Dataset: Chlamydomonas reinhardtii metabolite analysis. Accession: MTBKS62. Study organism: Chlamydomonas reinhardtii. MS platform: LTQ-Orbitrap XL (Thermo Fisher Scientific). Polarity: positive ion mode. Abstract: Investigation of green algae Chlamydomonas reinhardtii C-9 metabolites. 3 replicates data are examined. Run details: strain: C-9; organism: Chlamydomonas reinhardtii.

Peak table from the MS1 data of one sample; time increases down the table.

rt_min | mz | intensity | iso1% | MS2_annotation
9.31 | 412.6750 | 1.5e7 | 49 |
9.34 | 404.6596 | 1.5e7 | 51 |
9.34 | 824.3436 | 2.0e6 | 49 |
9.34 | 414.1752 | 3.1e5 | - |
9.34 | 406.1597 | 3.1e5 | 26 |
9.34 | 311.0991 | 2.4e5 | 25 |
9.34 | 158.0468 | 2.0e5 | 13 |
9.34 | 816.3279 | 2.0e5 | 112 |
9.34 | 206.0710 | 1.9e5 | - |
9.38 | 808.3124 | 3.2e6 | 46 |
9.38 | 214.0597 | 3.6e5 | 20 |
9.38 | 808.8141 | 3.5e5 | 17 |
9.38 | 418.6569 | 2.9e5 | 42 |
9.38 | 302.2073 | 2.8e5 | 17 |
9.41 | 285.0829 | 2.0e5 | 14 |
9.56 | 298.1145 | 6.5e5 | 10 |
9.56 | 150.0384 | 2.6e5 | - |
9.65 | 217.1546 | 3.9e5 | 10 |
9.70 | 167.0895 | 5.1e6 | 6 |
9.70 | 155.0104 | 1.1e6 | - |
9.70 | 1118.7229 | 6.4e5 | 61 |
9.70 | 836.3072 | 5.0e5 | - |
9.70 | 252.1091 | 4.4e5 | - |
9.70 | 800.4668 | 3.1e5 | 46 |
9.74 | 188.0705 | 2.8e6 | - |
9.74 | 307.0325 | 2.1e5 | - |
9.78 | 166.0896 | 1.1e6 | 4 |
9.78 | 166.0922 | 4.4e5 | 9 |
9.78 | 166.0801 | 3.4e5 | - |
9.78 | 190.1074 | 3.3e5 | - |
9.78 | 205.1003 | 2.9e5 | - |
9.78 | 166.0961 | 2.2e5 | - |
9.78 | 166.0769 | 2.1e5 | - |
9.82 | 166.0861 | 8.5e7 | 10 | C9H11NO2 [M+H]+
9.82 | 155.0104 | 1.8e6 | 2 |
9.82 | 1266.7755 | 4.4e5 | 92 |
9.82 | 320.0892 | 3.7e5 | 13 |
9.82 | 167.0835 | 2.7e5 | - |
9.85 | 205.0971 | 3.1e7 | 12 |
9.85 | 188.0706 | 5.3e6 | - |
9.85 | 359.1002 | 2.0e5 | 19 |
9.89 | 205.1018 | 2.8e5 | - |
9.89 | 263.1390 | 2.7e5 | 15 |
9.89 | 206.0943 | 2.0e5 | - |
9.93 | 166.0863 | 4.3e7 | - | C9H11NO2 [M+H]+
9.93 | 1232.7910 | 8.5e5 | 79 |
9.93 | 192.1594 | 4.3e5 | 8 |
9.93 | 837.3107 | 2.1e5 | - |
9.93 | 189.1233 | 2.0e5 | - |
9.98 | 166.0728 | 4.5e5 | - |
10.02 | 822.3278 | 2.5e5 | 56 |
10.12 | 237.1233 | 3.2e5 | 10 |
10.17 | 203.1390 | 2.1e6 | 8 |
10.17 | 201.0159 | 1.9e5 | - |
10.22 | 281.1066 | 4.8e5 | 10 |
10.22 | 177.0618 | 1.9e5 | - |
10.38 | 229.1546 | 5.0e6 | 12 |
10.43 | 706.8689 | 9.9e5 | 80 |
10.43 | 1412.7309 | 7.3e5 | 74 |
10.43 | 245.0767 | 3.6e5 | 8 |
10.47 | 241.1546 | 1.1e6 | 11 |
10.47 | 419.6648 | 8.2e5 | 44 |
10.47 | 838.3231 | 5.0e5 | 48 |
10.51 | 268.1038 | 3.7e7 | 11 |
10.51 | 810.3287 | 1.6e6 | 48 |
10.51 | 269.1015 | 6.0e5 | - |
10.58 | 405.6673 | 9.4e6 | 50 |
10.58 | 232.0750 | 7.3e5 | 8 |
10.65 | 222.0972 | 2.4e5 | - |
10.69 | 427.6623 | 3.0e5 | 47 |
10.79 | 541.2807 | 5.1e5 | - |
10.84 | 187.0366 | 1.3e6 | 3 |
10.84 | 223.1077 | 6.9e5 | 11 |
10.84 | 1194.8711 | 3.0e5 | 77 |
10.84 | 1194.6207 | 2.3e5 | 109 |
10.84 | 1592.1571 | 2.2e5 | 308 |
10.89 | 858.2767 | 5.2e5 | 64 |
10.89 | 429.6417 | 2.3e5 | 39 |
10.93 | 189.1234 | 2.4e6 | 7 |
10.93 | 150.0581 | 1.9e6 | - | Methionine, C5H11NO2S [M+H]+
10.93 | 306.0807 | 5.6e5 | 11 |
10.93 | 261.1445 | 5.3e5 | 10 |
10.93 | 233.1495 | 4.0e5 | 10 |
10.97 | 284.1092 | 2.5e5 | - |
10.97 | 284.0858 | 2.2e5 | 12 |
11.02 | 284.0987 | 8.3e7 | 11 |
11.02 | 152.0564 | 1.1e7 | 4 |
11.02 | 567.1905 | 6.8e6 | 20 |
11.02 | 285.0967 | 1.5e6 | - |
11.02 | 1133.3743 | 9.2e5 | 46 |
11.02 | 850.2825 | 7.9e5 | 30 |
11.02 | 951.9607 | 7.6e5 | 98 |
11.02 | 1416.4658 | 5.2e5 | 57 |
11.02 | 892.3725 | 3.7e5 | 48 |
11.02 | 1093.5069 | 3.0e5 | 110 |
11.06 | 284.1061 | 5.9e5 | - |
11.06 | 284.0912 | 5.4e5 | - |
11.06 | 262.1186 | 2.3e5 | 12 |
11.10 | 232.0750 | 9.2e5 | 8 |
11.10 | 150.0607 | 4.1e5 | - |
11.10 | 150.0551 | 2.7e5 | - |
11.14 | 150.0583 | 3.8e7 | 6 | Methionine, C5H11NO2S [M+H]+
11.14 | 291.1371 | 7.5e6 | 13 |
11.14 | 215.1390 | 1.9e6 | 10 |
11.14 | 229.1183 | 1.8e6 | 10 |
11.14 | 151.0578 | 2.6e5 | - |
11.18 | 169.0356 | 3.9e5 | - |
11.25 | 247.1288 | 2.2e5 | - |
11.30 | 221.0954 | 2.7e5 | 20 |
11.40 | 166.0723 | 3.8e5 | - |
11.45 | 843.4540 | 2.2e5 | 50 |
11.54 | 162.0761 | 1.6e6 | 5 |
11.54 | 232.0750 | 1.3e6 | 8 |
11.60 | 1218.7757 | 6.7e5 | 77 |
11.60 | 808.3125 | 3.0e5 | 49 |
11.60 | 822.2915 | 2.1e5 | 37 |
11.64 | 834.4722 | 2.1e5 | 46 |
11.73 | 412.6570 | 4.1e5 | 37 |
11.73 | 1139.6518 | 2.7e5 | 66 |
11.77 | 260.1604 | 8.3e5 | 9 |
11.77 | 182.0782 | 5.3e5 | - |
11.77 | 824.3074 | 3.5e5 | - |
11.77 | 253.1182 | 3.4e5 | 11 |
11.77 | 178.1074 | 3.1e5 | - |
11.77 | 294.1448 | 1.9e5 | 15 |
11.81 | 182.0811 | 5.6e7 | 10 | C9H12NO3+
11.81 | 165.0546 | 3.9e6 | 10 |
11.81 | 219.1339 | 1.0e6 | 10 |
11.85 | 182.0771 | 5.6e5 | - |
11.85 | 182.0838 | 4.6e5 | 9 |
11.85 | 247.1288 | 2.0e5 | - |
11.89 | 153.0600 | 2.3e6 | 1 |
11.89 | 627.1868 | 6.7e5 | 18 |
11.89 | 174.0386 | 5.5e5 | 5 |
11.89 | 333.1305 | 4.1e5 | 15 |
11.89 | 248.1128 | 3.7e5 | 8 |
11.93 | 152.0566 | 4.3e7 | 5 | C5H6N5O+
11.93 | 303.1060 | 3.0e6 | 9 |
11.93 | 885.9395 | 4.2e5 | 99 |
11.93 | 756.2544 | 3.4e5 | 18 |
11.93 | 760.3302 | 3.2e5 | 43 |
11.97 | 247.0746 | 3.0e6 | 10 |
11.97 | 153.0538 | 7.2e5 | 4 |
11.97 | 420.6544 | 3.1e5 | 10 |
11.97 | 152.0532 | 3.0e5 | - |
11.97 | 152.0629 | 1.9e5 | - |
12.01 | 152.0604 | 2.5e5 | - |
12.10 | 280.1291 | 1.9e5 | 11 |
12.15 | 326.1445 | 2.4e5 | 14 |
12.20 | 175.1077 | 1.5e6 | 7 |
12.20 | 207.0798 | 3.9e5 | 5 |
12.20 | 247.1288 | 2.9e5 | 10 |
12.20 | 1159.7493 | 2.4e5 | 70 |
12.26 | 164.0917 | 7.1e5 | - |
12.31 | 171.1492 | 7.1e5 | - |
12.31 | 246.1448 | 4.0e5 | 8 |
12.36 | 150.0774 | 4.0e5 | - |
12.57 | 420.1798 | 4.1e5 | 17 |
12.57 | 282.1196 | 2.5e5 | 10 |
12.63 | 400.1461 | 4.1e5 | 16 |
12.74 | 151.0390 | 2.6e5 | 10 |
12.79 | 150.0774 | 8.2e5 | 4 |
12.79 | 200.0441 | 2.1e5 | 15 |
12.79 | 247.1288 | 1.9e5 | 9 |
12.84 | 346.0546 | 9.3e5 | 12 |
12.89 | 283.1288 | 3.7e5 | 12 |
12.95 | 330.0597 | 7.5e5 | 10 |
12.95 | 239.1025 | 5.7e5 | 11 |
12.95 | 244.0580 | 2.9e5 | - |
13.11 | 219.1339 | 3.3e5 | - |
13.16 | 247.0577 | 4.1e5 | - |
13.16 | 246.1448 | 3.0e5 | 10 |
13.20 | 205.1183 | 5.4e5 | 6 |
13.20 | 385.2193 | 2.4e5 | 16 |
13.29 | 187.1077 | 1.3e6 | 9 |
13.29 | 164.0874 | 1.0e6 | - |
13.29 | 164.0965 | 5.3e5 | 12 |
13.29 | 164.1116 | 2.1e5 | - |
13.33 | 164.0916 | 2.2e8 | 6 | C6H14NO4+
13.33 | 165.0949 | 1.5e7 | 2 |
13.33 | 1264.7806 | 8.4e5 | 78 |
13.33 | 418.1918 | 3.0e5 | 19 |
13.37 | 164.0951 | 1.7e6 | - |
13.37 | 164.0910 | 1.6e6 | 15 | C6H14NO4+
13.37 | 277.0894 | 1.3e6 | 9 |
13.37 | 164.0844 | 8.6e5 | - |
13.37 | 672.1785 | 5.9e5 | 25 |
13.37 | 1126.6873 | 4.5e5 | 23 |
13.37 | 164.0811 | 3.9e5 | 10 |
13.37 | 410.1421 | 3.8e5 | 15 |
13.37 | 164.1008 | 3.8e5 | 16 |
13.37 | 509.0938 | 3.7e5 | 18 |
13.37 | 164.1029 | 3.0e5 | - |
13.37 | 164.1081 | 2.5e5 | - |
13.41 | 164.0917 | 1.6e8 | 8 | C6H14NO4+
13.45 | 164.1017 | 3.3e5 | - |
13.45 | 269.0396 | 2.0e5 | - |
13.49 | 346.0093 | 4.4e5 | - |
13.58 | 161.0921 | 8.0e5 | 10 |
13.58 | 171.0053 | 4.2e5 | 2 |
13.58 | 271.0400 | 4.2e5 | 7 |
13.63 | 323.0113 | 4.9e5 | 5 |
13.87 | 821.4057 | 1.0e6 | 94 |
13.87 | 270.0518 | 5.4e5 | - |
13.87 | 832.3966 | 2.7e5 | 95 |
13.87 | 189.1233 | 2.2e5 | 8 |
13.92 | 1190.7441 | 2.0e5 | 81 |
13.96 | 258.1310 | 2.4e7 | 11 |
13.96 | 274.1050 | 1.1e6 | 9 |
13.96 | 326.1185 | 5.7e5 | 11 |
13.96 | 844.4228 | 5.6e5 | 49 |
13.96 | 217.1183 | 3.0e5 | 12 |
14.00 | 561.2605 | 1.2e6 | 22 |
14.00 | 216.0437 | 4.4e5 | 6 |
14.04 | 493.2729 | 1.5e7 | 21 |
14.04 | 1358.8203 | 2.7e5 | 86 |
14.04 | 629.2480 | 2.0e5 | 24 |
14.08 | 728.4152 | 1.2e6 | 31 |
14.08 | 306.1659 | 7.1e5 | 13 |
14.08 | 205.1183 | 4.1e5 | 8 |
14.08 | 796.4027 | 3.1e5 | 37 |
14.08 | 236.1430 | 2.3e5 | - |
14.08 | 509.2470 | 2.2e5 | 20 |
14.12 | 236.1491 | 2.7e7 | 11 | C10H22NO5+
14.12 | 471.2911 | 4.9e5 | 20 |
14.12 | 378.0897 | 3.6e5 | 9 |
14.16 | 173.0921 | 1.4e6 | 5 |
14.28 | 271.1879 | 3.1e5 | 15 |
14.32 | 308.0909 | 4.4e6 | 11 |
14.32 | 330.0729 | 5.5e5 | 12 |
14.32 | 262.9068 | 2.6e5 | - |
14.32 | 164.9300 | 2.2e5 | - |
14.38 | 240.9248 | 1.9e5 | - |
14.42 | 191.1026 | 2.7e5 | - |
14.42 | 231.0975 | 2.5e5 | 6 |
14.42 | 311.9830 | 2.0e5 | - |
14.48 | 274.1051 | 1.2e6 | 9 |
14.48 | 192.0243 | 5.9e5 | - |
14.53 | 229.9801 | 3.2e5 | - |
14.59 | 207.9982 | 8.3e5 | 4 |
14.59 | 223.9721 | 6.6e5 | - |
14.59 | 245.9540 | 5.0e5 | - |
14.59 | 329.9153 | 3.4e5 | - |
14.59 | 313.9414 | 3.1e5 | - |
14.59 | 397.9027 | 2.1e5 | - |
14.59 | 343.9309 | 2.1e5 | - |
14.65 | 190.9119 | 1.5e6 | 2 |
14.65 | 274.8732 | 1.5e6 | 3 |
14.65 | 206.8858 | 1.1e6 | - |
14.65 | 174.8959 | 8.3e5 | - |
14.65 | 290.8471 | 7.8e5 | - |
14.65 | 342.8606 | 7.2e5 | 4 |
14.65 | 358.8345 | 6.3e5 | 4 |
14.65 | 426.8219 | 4.9e5 | 5 |
14.65 | 212.8518 | 4.4e5 | - |
14.65 | 442.7958 | 3.4e5 | - |
14.65 | 510.7833 | 3.2e5 | 7 |
14.65 | 364.8004 | 2.6e5 | - |
14.65 | 287.1618 | 2.4e5 | - |
14.65 | 292.8452 | 2.3e5 | - |
14.65 | 208.8840 | 2.2e5 | - |
14.65 | 578.7708 | 2.1e5 | - |
14.71 | 258.8993 | 1.3e6 | 3 |
14.71 | 174.9380 | 4.9e5 | - |
14.71 | 410.8479 | 4.3e5 | - |
14.71 | 326.8866 | 4.2e5 | 4 |
14.71 | 280.8391 | 4.1e5 | - |
14.71 | 348.8265 | 3.3e5 | - |
14.71 | 494.8093 | 3.2e5 | 7 |
14.71 | 432.7878 | 2.1e5 | - |
14.71 | 478.8354 | 2.0e5 | - |
14.77 | 158.9220 | 8.9e5 | - |
14.77 | 196.8778 | 6.5e5 | - |
14.77 | 264.8652 | 3.8e5 | - |
14.77 | 332.8525 | 2.6e5 | - |
14.77 | 394.8740 | 2.2e5 | - |
14.82 | 242.9253 | 5.8e5 | - |
14.82 | 273.1363 | 2.5e5 | - |
14.87 | 1139.6516 | 6.3e6 | 69 |
14.87 | 829.3926 | 4.0e5 | 75 |
14.98 | 180.0033 | 1.1e6 | 4 |
14.98 | 195.9773 | 6.8e5 | 4 |
14.98 | 331.9520 | 3.3e5 | 5 |
14.98 | 263.9646 | 3.2e5 | 6 |
14.98 | 247.9907 | 2.9e5 | - |
14.98 | 315.9780 | 2.4e5 | - |
14.98 | 347.9259 | 2.1e5 | - |
14.98 | 315.9360 | 2.0e5 | - |
15.04 | 164.0294 | 5.0e5 | - |
15.04 | 299.9620 | 2.4e5 | - |
15.20 | 193.9826 | 1.9e5 | - |
15.30 | 255.0974 | 5.2e5 | 11 |
15.30 | 1118.7229 | 3.2e5 | 69 |
15.36 | 180.9039 | 3.9e5 | - |
15.36 | 158.9640 | 3.1e5 | - |
15.41 | 278.8807 | 1.9e5 | - |
15.47 | 248.8912 | 2.6e5 | - |
15.74 | 164.9300 | 2.1e5 | - |
15.74 | 310.9127 | 2.0e5 | - |
15.95 | 244.0927 | 3.9e5 | 10 |
16.01 | 177.0870 | 6.6e5 | 4 |
16.12 | 205.0819 | 4.6e5 | 5 |
16.17 | 286.1396 | 2.5e5 | 13 |
16.22 | 207.0142 | 2.0e5 | - |
16.28 | 191.0403 | 5.7e5 | 4 |
16.38 | 150.0137 | 9.5e5 | - |
16.38 | 165.9877 | 2.9e5 | - |
16.38 | 218.0011 | 2.5e5 | - |
16.38 | 277.0381 | 2.1e5 | - |
16.43 | 166.0532 | 2.1e5 | - |
16.49 | 221.1131 | 2.0e5 | - |
16.59 | 158.9640 | 6.4e5 | - |
16.59 | 226.9515 | 6.3e5 | 3 |
16.64 | 433.0926 | 2.8e5 | 14 |
16.64 | 365.1052 | 2.3e5 | 10 |
16.70 | 306.0484 | 4.0e5 | 9 |
16.75 | 177.0870 | 9.6e5 | 4 |
16.75 | 540.6121 | 4.2e5 | 86 |
16.75 | 159.0764 | 2.5e5 | - |
16.80 | 177.0247 | 3.0e5 | - |
16.98 | 538.1272 | 2.6e5 | 19 |
17.03 | 1222.7703 | 8.8e5 | 75 |
17.17 | 337.1369 | 2.5e5 | 7 |
17.20 | 216.0631 | 1.2e6 | 5 |
17.37 | 382.1107 | 3.9e5 | 11 |
17.37 | 485.1390 | 2.4e5 | 17 |
17.41 | 348.0702 | 3.6e5 | 11 |
17.65 | 257.1623 | 5.2e5 | 14 |
17.73 | 1126.6873 | 4.0e5 | 19 |
18.08 | 207.0975 | 8.4e5 | - |
18.24 | 226.9515 | 5.1e5 | 4 |
18.29 | 163.0713 | 3.9e5 | - |
18.46 | 316.1502 | 3.9e5 | 12 |
18.51 | 609.2117 | 2.3e5 | 24 |
18.57 | 821.4056 | 8.2e5 | 86 |
18.57 | 158.9640 | 6.1e5 | 2 |
18.57 | 226.9515 | 5.5e5 | - |
18.57 | 271.1879 | 3.4e5 | - |
18.62 | 204.0979 | 2.2e5 | 7 |
18.72 | 364.0651 | 5.4e5 | 10 |
18.72 | 832.3966 | 2.4e5 | 74 |
18.77 | 305.0008 | 3.0e5 | - |
18.88 | 283.0188 | 4.7e5 | - |
18.99 | 439.1420 | 6.9e5 | 16 |
19.08 | 261.0369 | 4.4e5 | 7 |
19.13 | 243.0263 | 3.2e5 | - |
19.17 | 348.0701 | 1.5e7 | 11 |
19.17 | 370.0522 | 2.0e6 | 12 |
19.17 | 392.0341 | 7.5e5 | - |
19.17 | 695.1335 | 7.3e5 | 21 |
19.17 | 717.1154 | 3.1e5 | 22 |
19.22 | 983.9465 | 2.8e5 | 90 |
19.22 | 275.1349 | 1.9e5 | 10 |
19.27 | 460.0215 | 2.4e5 | 14 |
19.36 | 193.0819 | 1.8e6 | 6 |
19.36 | 335.0638 | 8.0e5 | 12 |
19.36 | 190.0822 | 3.4e5 | 6 |
19.55 | 202.0475 | 4.8e5 | 3 |
19.55 | 377.1418 | 2.0e5 | 60 |
19.70 | 220.0928 | 4.4e5 | 6 |
19.98 | 324.0590 | 4.1e5 | 10 |
20.24 | 505.1763 | 5.1e5 | 22 |
20.56 | 527.1581 | 4.1e6 | 20 |
20.56 | 522.2028 | 1.3e6 | 18 |
20.56 | 487.1656 | 1.1e6 | 21 |
20.56 | 1031.3276 | 9.5e5 | 41 |
20.56 | 325.1128 | 8.2e5 | 11 |
20.56 | 595.1457 | 6.8e5 | 22 |
20.56 | 1062.4997 | 3.3e5 | 116 |
20.56 | 1009.3459 | 2.6e5 | 45 |
20.56 | 663.1331 | 2.3e5 | 24 |
20.67 | 247.1036 | 5.1e5 | 7 |
20.78 | 170.0924 | 6.4e5 | 7 |
20.83 | 193.0680 | 7.8e5 | 13 |
20.83 | 385.1287 | 2.1e5 | 17 |
20.83 | 268.1026 | 2.0e5 | - |
20.89 | 269.1607 | 2.3e5 | 12 |
20.94 | 324.0590 | 1.6e6 | 10 |
20.94 | 346.0410 | 3.5e5 | 10 |
21.26 | 336.1400 | 5.7e5 | 12 |
21.32 | 806.4226 | 2.3e5 | 84 |
21.53 | 673.8434 | 5.8e5 | 58 |
21.58 | 203.1502 | 8.7e5 | 7 |
22.06 | 161.5973 | 3.4e5 | 14 |
22.22 | 288.2029 | 4.1e5 | 13 |
22.22 | 365.1553 | 2.1e5 | 13 |
22.44 | 260.1968 | 2.9e5 | 11 |
22.61 | 167.0997 | 1.9e5 | 14 |
22.66 | 537.3010 | 3.7e5 | 55 |
22.93 | 171.1492 | 7.0e5 | - |
23.04 | 175.1441 | 7.2e5 | 6 |
23.04 | 230.0372 | 3.9e5 | 16 |
23.04 | 255.1451 | 3.0e5 | 12 |
23.09 | 237.0903 | 1.6e6 | 9 |
23.31 | 161.1284 | 2.9e5 | - |
23.36 | 689.2109 | 3.9e6 | 26 |
23.36 | 667.2291 | 2.7e6 | 28 |
23.36 | 684.2557 | 1.4e6 | 25 |
23.36 | 649.2186 | 8.8e5 | 24 |
23.36 | 361.0777 | 4.2e5 | 25 |
